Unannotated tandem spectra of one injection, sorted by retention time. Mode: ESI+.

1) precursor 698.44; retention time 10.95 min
'689.5561','78';
'681.1212','1000';
'680.0656','771';
'666.2005','57';
'663.1378','108';
'662.1116','129';
'655.2110','66';
'654.1976','121';
'637.1519','70';
'636.0192','67'

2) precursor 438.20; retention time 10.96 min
'421.2178','87';
'420.1364','277';
'419.2150','40';
'402.1494','50';
'394.1562','48';
'377.1650','129';
'376.1970','1000';
'340.2021','176';
'260.1426','86';
'242.1527','44'

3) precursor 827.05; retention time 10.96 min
'809.1487','771';
'808.2568','1000';
'791.2415','121';
'790.2352','173';
'783.3319','104';
'782.3431','220';
'773.2379','124';
'746.3899','158';
'700.7388','121';
'267.1675','80'

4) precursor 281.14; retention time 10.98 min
'264.1393','80';
'263.0065','1000';
'262.1960','37';
'253.0512','49';
'245.1592','216';
'237.0077','50';
'235.1320','118';
'221.0444','47';
'219.1459','192';
'217.2378','40'

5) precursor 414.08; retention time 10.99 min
'397.0630','103';
'396.0533','1000';
'395.1776','165';
'378.0247','67';
'354.0301','135';
'335.9685','83';
'286.1348','305';
'268.0668','858';
'226.1234','124';
'208.0904','105'

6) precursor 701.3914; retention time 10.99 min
'693.7929','57';
'693.0420','62';
'685.0664','245';
'684.1183','1000';
'666.1968','187';
'658.3500','133';
'640.1465','139';
'611.2908','54';
'605.8281','59';
'565.4167','64'

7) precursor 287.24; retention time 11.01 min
'270.0217','61';
'269.1130','267';
'259.1452','39';
'251.2875','31';
'243.0635','33';
'242.2106','23';
'241.0862','42';
'214.1359','113';
'141.9755','1000';
'124.9500','120'

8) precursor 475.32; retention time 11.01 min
'466.2956','47';
'458.0528','275';
'457.1685','1000';
'456.2033','54';
'440.2784','64';
'439.2456','72';
'431.1249','129';
'430.2103','77';
'429.0222','54';
'402.9510','38'

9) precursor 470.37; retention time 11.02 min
'453.2028','479';
'452.1716','1000';
'435.0511','95';
'434.1395','122';
'426.2868','117';
'425.1679','92';
'424.1376','78';
'417.1226','48';
'411.0515','48';
'410.1108','55'

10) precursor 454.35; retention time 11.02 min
'437.1843','23';
'436.3057','443';
'435.3331','1000';
'417.2138','24';
'337.2745','24';
'336.2127','70';
'226.1629','41';
'210.1642','36';
'209.1051','102'

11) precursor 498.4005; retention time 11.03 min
'481.0501','426';
'480.0797','617';
'462.9946','120';
'462.0912','145';
'455.1827','66';
'454.2773','67';
'453.3659','1000';
'452.0622','45';
'445.0581','54';
'436.1782','38'

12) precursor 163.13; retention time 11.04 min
'145.0265','87';
'135.0828','35';
'121.0652','74';
'120.0376','21';
'116.9410','144';
'106.9473','1000';
'101.0432','70';
'88.9964','267';
'72.9654','21'

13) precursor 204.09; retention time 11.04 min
'189.0146','190';
'186.9435','44';
'186.0045','1000';
'176.1427','179';
'167.9313','310';
'161.9893','106';
'160.0594','51';
'144.0968','45';
'138.0985','47';
'125.9353','549'

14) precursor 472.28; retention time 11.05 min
'462.6610','36';
'455.0817','1000';
'454.1307','464';
'453.2142','39';
'437.1179','272';
'436.0587','55';
'428.0367','43';
'426.2733','32';
'412.0715','30';
'411.1896','31'

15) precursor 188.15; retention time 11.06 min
'170.9839','1000';
'169.9244','969';
'160.0070','306';
'146.0688','147';
'143.8789','84';
'141.9357','262';
'131.8378','115';
'128.0415','149';
'125.9164','203';
'111.0432','110'

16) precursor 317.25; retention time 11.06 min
'300.1285','111';
'299.0034','394';
'281.0830','83';
'258.1547','182';
'257.1876','487';
'251.2327','114';
'160.0876','82';
'158.0407','1000';
'128.0663','86';
'115.9380','211'

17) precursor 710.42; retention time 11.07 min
'693.2415','1000';
'692.1285','617';
'675.1767','159';
'674.0484','132';
'666.2086','39';
'656.2750','54';
'651.3246','52';
'602.2637','33';
'468.9847','36';
'439.4955','34'

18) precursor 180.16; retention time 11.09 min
'162.9913','438';
'161.9817','1000';
'152.1270','136';
'138.1167','38';
'136.0646','56';
'135.1810','28';
'134.0610','41';
'122.0555','23';
'109.9778','24'

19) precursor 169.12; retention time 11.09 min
'151.9984','180';
'151.0128','1000';
'132.9995','40';
'126.9191','262';
'125.9940','83';
'125.0553','41';
'123.0200','227';
'110.9801','112';
'109.0273','78';
'98.9982','58'

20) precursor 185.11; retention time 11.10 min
'170.1217','40';
'167.9722','97';
'167.0072','1000';
'157.0481','155';
'149.0174','130';
'143.0743','120';
'141.1688','32';
'139.0170','193';
'124.8726','77';
'123.1355','31'

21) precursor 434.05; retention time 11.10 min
'417.0272','85';
'416.0442','1000';
'415.1184','255';
'398.1187','59';
'397.1068','39';
'390.1694','63';
'389.0927','27';
'388.0517','60';
'387.2045','37';
'288.1428','108'

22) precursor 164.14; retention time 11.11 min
'145.9064','116';
'135.9122','68';
'133.9749','23';
'122.0122','48';
'118.0301','25';
'107.8918','982';
'106.9334','1000';
'101.9911','104';
'101.0126','54';
'89.9395','293'

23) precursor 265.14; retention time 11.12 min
'247.9608','88';
'247.0553','1000';
'236.9907','67';
'229.0655','107';
'223.0643','69';
'221.0916','67';
'218.9996','110';
'207.0242','56';
'205.0264','58';
'181.0059','45'

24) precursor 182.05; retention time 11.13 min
'164.9859','51';
'164.0167','1000';
'162.9608','22';
'153.9952','107';
'149.9243','598';
'148.9366','72';
'139.9805','88';
'138.0566','35'

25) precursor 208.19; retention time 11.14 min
'193.1646','48';
'191.1738','39';
'190.0345','1000';
'180.0194','136';
'166.0786','57';
'165.0500','51';
'164.0574','58';
'162.1519','89';
'152.1509','47';
'150.1344','43'

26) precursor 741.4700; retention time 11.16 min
'725.2697','64';
'724.1860','1000';
'723.0836','865';
'706.2651','132';
'705.1190','82';
'698.1989','61';
'697.0714','109';
'683.2291','60';
'679.2195','78';
'636.4037','72'

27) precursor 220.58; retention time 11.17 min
'203.0471','1000';
'201.9685','588';
'192.9504','111';
'192.0813','151';
'178.9733','108';
'178.0112','137';
'176.9720','159';
'175.9008','129';
'175.1604','122';
'163.0623','69'

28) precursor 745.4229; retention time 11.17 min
'745.4227','1000';
'728.2906','53';
'727.2294','237';
'726.6061','29';
'709.1438','25';
'701.1398','61';
'683.5248','30';
'673.3569','20';
'664.9833','23';
'663.0233','27'

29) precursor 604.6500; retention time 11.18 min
'596.6605','49';
'588.1772','57';
'587.1730','646';
'586.2355','1000';
'585.6873','110';
'569.0490','187';
'568.1037','172';
'561.3364','160';
'560.1454','177';
'542.2707','62'

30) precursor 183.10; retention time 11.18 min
'166.0194','72';
'164.9086','1000';
'154.9564','70';
'141.8846','105';
'141.0305','43';
'139.0270','500';
'137.0312','82';
'124.9780','92';
'123.0124','148';
'94.9866','98'

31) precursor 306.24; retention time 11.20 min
'289.0141','80';
'288.1287','255';
'262.1515','38';
'261.1066','27';
'260.1728','45';
'166.0708','1000';
'124.0592','22'

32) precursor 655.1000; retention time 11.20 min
'638.0948','489';
'637.1799','1000';
'636.2905','398';
'627.0574','595';
'619.6630','135';
'611.3316','158';
'610.0567','364';
'592.1588','136';
'338.1729','386';
'321.0167','466'

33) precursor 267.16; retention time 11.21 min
'250.0578','92';
'249.0782','1000';
'239.0654','70';
'235.0781','47';
'231.0168','263';
'222.9078','71';
'221.0548','143';
'207.0341','62';
'203.2575','68';
'177.1312','45'

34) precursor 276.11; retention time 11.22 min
'259.0614','140';
'258.0581','1000';
'257.2571','62';
'248.1279','135';
'234.1043','80';
'232.2041','108';
'231.0237','96';
'230.1425','227';
'216.0892','100';
'214.2310','61'

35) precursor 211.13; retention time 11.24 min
'193.9849','56';
'192.9865','1000';
'183.0262','88';
'175.0690','51';
'168.9991','100';
'165.0392','142';
'152.9863','76';
'150.9643','81';
'146.9627','78';
'126.9925','33'

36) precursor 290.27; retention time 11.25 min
'273.1528','359';
'272.0589','1000';
'259.3185','91';
'254.2054','101';
'247.1893','51';
'246.1585','181';
'245.1353','171';
'244.2232','155';
'229.9855','59';
'97.0713','68'

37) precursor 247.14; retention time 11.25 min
'230.0736','1000';
'229.0571','454';
'219.1923','123';
'212.2296','119';
'211.0829','55';
'205.0929','67';
'202.1129','968';
'201.0152','99';
'188.0987','71';
'176.0525','48'

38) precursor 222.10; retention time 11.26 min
'205.1571','72';
'204.0444','1000';
'203.1816','93';
'180.0135','63';
'176.0575','88';
'161.9112','58';
'148.1018','197';
'129.9203','116';
'115.9741','60';
'88.0828','58'

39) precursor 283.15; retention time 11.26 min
'266.0168','57';
'265.0382','1000';
'264.2494','52';
'255.0358','95';
'250.9932','49';
'247.1543','128';
'239.0236','53';
'237.0954','172';
'223.2156','51';
'221.1567','51'

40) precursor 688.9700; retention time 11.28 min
'679.7103','72';
'671.1091','934';
'670.1448','1000';
'652.9929','173';
'652.1345','314';
'645.2203','124';
'644.3162','213';
'642.9810','84';
'635.0636','91';
'626.2075','72'

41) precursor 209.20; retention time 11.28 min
'192.1381','106';
'191.0172','771';
'180.9570','162';
'167.0867','148';
'165.1714','38';
'163.1646','115';
'149.0995','74';
'134.9447','39';
'126.9942','1000';
'100.0757','51'

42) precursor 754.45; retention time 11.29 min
'737.1257','934';
'736.0782','1000';
'722.9378','55';
'719.1764','156';
'718.4250','76';
'710.2571','258';
'701.0742','68';
'693.5085','54';
'692.4750','96';
'638.6237','67'

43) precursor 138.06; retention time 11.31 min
'123.0330','29';
'120.9855','270';
'120.0737','481';
'113.8852','23';
'101.9150','62';
'97.0029','292';
'96.0880','1000';
'95.1255','71';
'93.9867','75';
'81.9234','41'

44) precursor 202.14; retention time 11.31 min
'185.0980','856';
'184.0210','1000';
'175.0749','29';
'174.1196','149';
'169.8839','33';
'159.9880','75';
'157.1237','43';
'155.9059','105';
'141.9380','76';
'125.9312','36'

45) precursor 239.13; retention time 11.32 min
'222.0337','75';
'221.0392','1000';
'210.9764','107';
'207.0316','66';
'203.0350','125';
'197.0245','131';
'195.1653','65';
'193.0571','169';
'181.0367','94';
'179.0541','121'

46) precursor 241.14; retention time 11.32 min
'223.8193','96';
'223.0414','1000';
'213.1232','77';
'205.0250','175';
'199.1974','32';
'197.2433','53';
'195.0408','115';
'183.1411','38';
'181.0530','86';
'167.0254','29'

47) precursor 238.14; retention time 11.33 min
'221.1158','111';
'220.0677','1000';
'210.1739','129';
'206.0529','51';
'202.1232','46';
'196.0826','73';
'194.0249','49';
'192.0882','108';
'174.1530','43';
'164.1301','47'

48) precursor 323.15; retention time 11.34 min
'306.0866','87';
'304.9836','1000';
'295.1183','48';
'287.2388','126';
'278.9039','46';
'277.1032','107';
'269.0068','31';
'263.0220','77';
'261.1686','64';
'259.0932','69'

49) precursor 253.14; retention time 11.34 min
'235.0070','1000';
'234.1084','38';
'224.9634','39';
'221.0288','37';
'217.0018','113';
'209.0599','50';
'208.0529','38';
'207.1286','85';
'193.0137','102';
'191.0928','42'

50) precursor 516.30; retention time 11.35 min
'508.1806','37';
'499.1048','1000';
'498.1477','692';
'481.1539','452';
'480.0899','139';
'472.9369','44';
'472.0225','108';
'471.0022','52';
'470.1526','42';
'393.0529','43'

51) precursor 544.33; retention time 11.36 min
'527.1573','489';
'526.6423','145';
'526.0986','1000';
'509.1083','220';
'508.2540','297';
'501.1842','161';
'500.1766','165';
'499.1153','430';
'481.1460','198';
'393.2107','205'

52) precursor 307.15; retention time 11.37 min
'290.1377','137';
'289.0230','1000';
'288.1546','153';
'279.1207','68';
'271.0838','103';
'263.1863','83';
'262.1356','107';
'261.1045','118';
'247.2184','58';
'166.0345','136'

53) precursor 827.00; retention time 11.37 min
'810.1650','123';
'809.2226','896';
'808.2371','1000';
'796.3778','184';
'791.1214','143';
'790.3696','234';
'783.0602','221';
'782.1419','415';
'771.9789','154';
'764.6890','270'

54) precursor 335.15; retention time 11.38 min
'318.1851','87';
'317.1258','1000';
'316.2014','85';
'299.0913','122';
'291.1586','53';
'289.0790','123';
'281.1208','44';
'275.0875','103';
'271.1682','43';
'261.0158','39'

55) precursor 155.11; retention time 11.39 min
'138.0822','48';
'136.9625','1000';
'126.9834','127';
'122.8377','90';
'110.9683','38';
'108.9995','710';
'99.0007','51';
'94.9797','575';
'93.0960','27';
'72.9765','143'

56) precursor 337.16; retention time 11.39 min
'319.9982','103';
'319.0369','1000';
'301.0746','122';
'295.2065','39';
'294.0849','45';
'293.0894','84';
'292.1916','46';
'291.0407','134';
'277.0508','45';
'231.2202','34'

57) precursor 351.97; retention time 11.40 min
'335.1458','133';
'334.0756','414';
'333.1207','346';
'316.0934','51';
'307.0014','43';
'306.1041','82';
'305.1256','52';
'293.8825','43';
'292.8742','1000';
'278.0934','47'

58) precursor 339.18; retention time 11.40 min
'322.0721','147';
'321.0557','1000';
'311.2440','33';
'303.0950','127';
'297.1033','34';
'295.1592','57';
'294.1353','75';
'293.0663','124';
'279.0423','31';
'275.3030','38'

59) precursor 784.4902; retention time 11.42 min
'767.2164','1000';
'766.4827','84';
'765.9265','117';
'749.0596','40';
'748.2664','29';
'731.0251','45';
'686.6938','28';
'617.3046','47';
'397.1156','33';
'352.9608','44'

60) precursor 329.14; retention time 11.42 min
'320.3488','41';
'311.9501','108';
'311.0343','1000';
'301.0694','56';
'292.9136','239';
'285.1521','68';
'284.1237','57';
'283.1756','81';
'265.1186','52';
'241.1788','38'

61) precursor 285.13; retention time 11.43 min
'285.1298','64';
'275.1916','59';
'268.0992','89';
'266.9988','1000';
'266.0582','58';
'257.1294','75';
'249.0959','184';
'241.0895','95';
'239.0149','135';
'225.0719','60'

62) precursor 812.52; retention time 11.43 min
'801.7859','94';
'795.0420','287';
'794.2724','1000';
'785.4658','94';
'781.0088','88';
'776.2562','374';
'768.2676','207';
'767.6519','208';
'747.6310','110';
'723.3927','112'

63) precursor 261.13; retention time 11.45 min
'243.0547','617';
'242.1609','72';
'233.1191','83';
'229.0476','465';
'219.0404','618';
'216.9967','227';
'215.0379','143';
'201.1275','75';
'173.0813','573';
'154.9872','1000'

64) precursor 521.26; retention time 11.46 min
'512.2753','84';
'504.1170','155';
'503.2012','1000';
'502.4169','133';
'485.0717','286';
'477.2795','91';
'476.0500','73';
'474.9770','83';
'389.0473','354';
'345.2300','224'

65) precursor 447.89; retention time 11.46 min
'430.8473','184';
'430.1202','456';
'429.0516','463';
'412.0561','38';
'411.2381','48';
'404.1596','36';
'403.0416','53';
'401.8850','1000';
'401.1709','42';
'303.9377','67'

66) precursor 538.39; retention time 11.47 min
'520.9092','123';
'520.0651','218';
'503.0942','38';
'502.3361','46';
'494.3104','37';
'484.2909','211';
'466.2456','43';
'448.4171','57';
'406.3285','1000';
'388.3402','45'

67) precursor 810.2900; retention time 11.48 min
'793.0838','155';
'792.2653','1000';
'791.6490','237';
'791.1482','262';
'774.0042','255';
'766.3179','382';
'748.2762','204';
'716.9557','123';
'664.4589','144';
'464.4579','113'

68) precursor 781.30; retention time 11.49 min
'772.5245','355';
'763.9855','231';
'763.3251','1000';
'762.7217','772';
'744.9926','162';
'737.1132','220';
'717.5977','209';
'693.3890','144';
'653.2095','172';
'588.1671','141'

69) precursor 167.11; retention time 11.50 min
'149.0098','1000';
'139.1017','121';
'124.9435','298';
'122.9336','79';
'120.9637','141';
'110.8530','50';
'108.9229','67';
'107.0424','236'

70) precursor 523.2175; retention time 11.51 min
'514.2015','58';
'506.1934','198';
'505.1024','1000';
'504.2546','267';
'488.1007','64';
'487.3557','121';
'479.2162','147';
'477.3296','95';
'461.2921','72';
'460.0829','57'

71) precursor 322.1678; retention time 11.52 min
'312.9262','40';
'305.1457','139';
'304.1435','1000';
'294.1418','56';
'286.1281','110';
'280.2436','54';
'278.1962','82';
'276.9961','43';
'276.1355','48';
'262.0729','66'

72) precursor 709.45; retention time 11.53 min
'692.5394','98';
'692.0293','121';
'691.1431','1000';
'677.3940','62';
'673.1261','165';
'666.2476','56';
'665.2695','222';
'663.1155','71';
'655.4136','60';
'603.4120','115'

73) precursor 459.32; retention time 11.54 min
'442.1224','331';
'441.1263','1000';
'440.2867','55';
'423.8957','76';
'423.0977','106';
'415.2084','192';
'414.2185','102';
'413.1728','107';
'399.0158','67';
'397.0852','78'

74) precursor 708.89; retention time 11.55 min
'699.3629','124';
'691.2188','727';
'690.3669','1000';
'689.7742','199';
'672.9397','154';
'672.2141','217';
'665.1144','162';
'664.2713','333';
'663.1633','102';
'654.5334','106'

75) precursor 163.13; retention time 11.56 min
'144.9910','418';
'134.9660','454';
'122.0362','135';
'120.9402','321';
'119.0269','130';
'117.9246','40';
'116.9871','121';
'106.9134','1000';
'105.0660','60';
'88.9103','217'

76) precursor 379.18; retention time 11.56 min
'362.1421','103';
'361.0164','1000';
'360.2383','143';
'343.0392','194';
'336.2455','37';
'334.9787','74';
'334.0946','61';
'333.0628','110';
'325.1721','54';
'315.1563','62'

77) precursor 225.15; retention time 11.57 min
'208.0010','52';
'207.0998','1000';
'197.0872','58';
'189.0162','118';
'183.0889','46';
'178.9709','89';
'169.1470','42';
'166.9699','87';
'165.0389','75';
'161.0033','42'

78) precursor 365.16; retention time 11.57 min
'348.0922','91';
'347.0666','1000';
'346.2336','292';
'329.0812','216';
'321.0718','295';
'320.0429','104';
'319.1198','158';
'318.0864','56';
'305.0146','56';
'301.0057','55'

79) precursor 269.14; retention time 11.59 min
'252.0767','73';
'251.0426','1000';
'241.1295','156';
'232.9607','153';
'225.1866','53';
'223.0648','159';
'210.9659','37';
'209.0212','44';
'207.1757','40';
'195.1385','41'

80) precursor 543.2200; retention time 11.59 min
'526.1611','1000';
'525.2089','651';
'524.3710','210';
'515.1466','104';
'506.9334','134';
'499.1320','79';
'498.2849','535';
'466.1721','83';
'352.0606','909';
'335.1353','672'

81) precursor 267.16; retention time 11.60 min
'249.0526','1000';
'239.1505','66';
'231.1847','142';
'225.0306','59';
'223.1224','46';
'221.1007','149';
'209.0946','70';
'207.0802','84';
'193.0259','39';
'189.0766','38'

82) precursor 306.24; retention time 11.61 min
'289.0193','145';
'288.1126','337';
'274.1969','28';
'270.2258','29';
'262.0732','51';
'261.0704','44';
'260.0802','54';
'200.0494','31';
'181.0475','27';
'180.0275','1000'

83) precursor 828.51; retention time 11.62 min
'811.1653','1000';
'810.1621','388';
'796.5532','58';
'793.1600','74';
'792.4641','46';
'789.3989','84';
'781.8748','49';
'766.3599','136';
'744.4147','46';
'717.0579','48'

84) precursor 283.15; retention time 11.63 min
'266.1625','66';
'265.0302','1000';
'255.1371','101';
'251.0400','78';
'247.0864','125';
'239.0763','44';
'238.1123','68';
'237.0693','100';
'223.1742','106';
'198.0630','44'

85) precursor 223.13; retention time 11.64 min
'206.2227','43';
'205.0870','1000';
'195.1234','90';
'181.0516','135';
'176.9887','198';
'165.0033','64';
'163.0380','151';
'161.1920','45';
'146.9531','64';
'125.0899','42'

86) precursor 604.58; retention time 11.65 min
'595.9596','112';
'587.0509','783';
'586.0930','1000';
'577.1538','106';
'569.1591','439';
'567.9425','118';
'561.2084','99';
'560.1404','199';
'551.0933','83';
'446.8942','102'

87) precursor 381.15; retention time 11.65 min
'364.1195','78';
'363.0417','1000';
'353.1072','57';
'345.1558','162';
'337.1245','97';
'336.1688','50';
'335.2016','142';
'327.1002','53';
'321.2738','49';
'316.9348','45'

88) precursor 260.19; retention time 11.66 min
'243.0897','139';
'242.0938','463';
'233.0297','33';
'232.1574','53';
'218.2244','89';
'216.2235','62';
'215.0094','35';
'214.0000','70';
'200.1041','1000';
'156.0751','76'

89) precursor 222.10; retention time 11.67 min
'204.0260','1000';
'203.1979','85';
'194.1314','91';
'179.9474','62';
'176.0230','83';
'161.9973','85';
'147.9917','341';
'130.0462','62';
'116.0528','63';
'87.9692','83'

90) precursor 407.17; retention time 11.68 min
'398.0038','57';
'390.1184','113';
'389.0866','1000';
'388.3037','94';
'371.0951','176';
'363.2025','56';
'362.0757','46';
'361.0353','202';
'346.9948','61';
'343.2290','46'

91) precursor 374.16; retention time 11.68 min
'357.0733','204';
'356.0822','1000';
'355.1311','206';
'339.0465','182';
'338.0771','124';
'329.1436','69';
'328.3042','83';
'296.2542','42';
'233.0349','228';
'215.0742','42'

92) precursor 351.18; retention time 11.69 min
'334.0862','138';
'333.1376','1000';
'332.1551','127';
'319.2388','49';
'315.0422','196';
'307.1075','78';
'305.0416','212';
'297.2231','54';
'291.1761','57';
'287.1168','59'

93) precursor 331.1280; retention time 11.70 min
'314.0879','35';
'313.0613','1000';
'303.0817','168';
'295.1995','70';
'287.1738','37';
'286.0102','37';
'285.1469','143';
'275.0652','85';
'271.0717','71';
'268.0844','47'

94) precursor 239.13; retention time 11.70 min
'222.0995','39';
'220.9333','1000';
'211.0016','71';
'203.0904','86';
'195.0751','65';
'193.0219','142';
'180.9732','58';
'178.9733','93';
'137.0732','80';
'133.0506','62'

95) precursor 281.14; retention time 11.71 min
'263.9941','66';
'263.0819','1000';
'253.0188','72';
'245.0141','170';
'237.0406','60';
'235.0280','141';
'221.0314','57';
'219.1660','51';
'211.0153','45';
'206.9848','41'

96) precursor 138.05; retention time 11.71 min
'120.9766','523';
'119.8836','693';
'118.9004','61';
'109.9527','367';
'95.9939','1000';
'94.9111','43';
'82.0611','63';
'66.8937','26';
'56.0256','24'

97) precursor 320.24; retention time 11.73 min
'303.0901','71';
'302.1087','500';
'284.1544','52';
'278.1295','899';
'260.1191','591';
'218.0807','252';
'216.1751','1000';
'174.0782','134';
'156.1182','497';
'102.9187','52'

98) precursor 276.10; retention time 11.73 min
'259.0715','254';
'258.0633','1000';
'248.2682','73';
'234.0925','115';
'232.0666','71';
'230.1202','206';
'216.0307','360';
'174.1181','73';
'156.0485','151';
'135.9845','64'

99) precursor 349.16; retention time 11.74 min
'332.0785','70';
'331.1345','1000';
'330.2485','87';
'321.1755','47';
'313.1223','129';
'305.0882','84';
'303.0771','128';
'289.1452','86';
'287.1638','41';
'285.2315','51'

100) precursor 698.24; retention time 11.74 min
'689.0748','131';
'680.9976','163';
'680.0893','1000';
'679.3320','67';
'662.1924','147';
'654.1656','259';
'652.1829','151';
'644.5146','79';
'570.3715','107';
'565.9490','69'

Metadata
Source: Spheciospongia vesparium
MS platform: 7T LTQ FT Ultra, Thermo Fisher Scientific
This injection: treatment: exhalent seawater; method: reverse phase LC, positive ESI, FT-ICR; material: seawater dissolved organic matter extract; setting: near-shore hard bottom reef
Project: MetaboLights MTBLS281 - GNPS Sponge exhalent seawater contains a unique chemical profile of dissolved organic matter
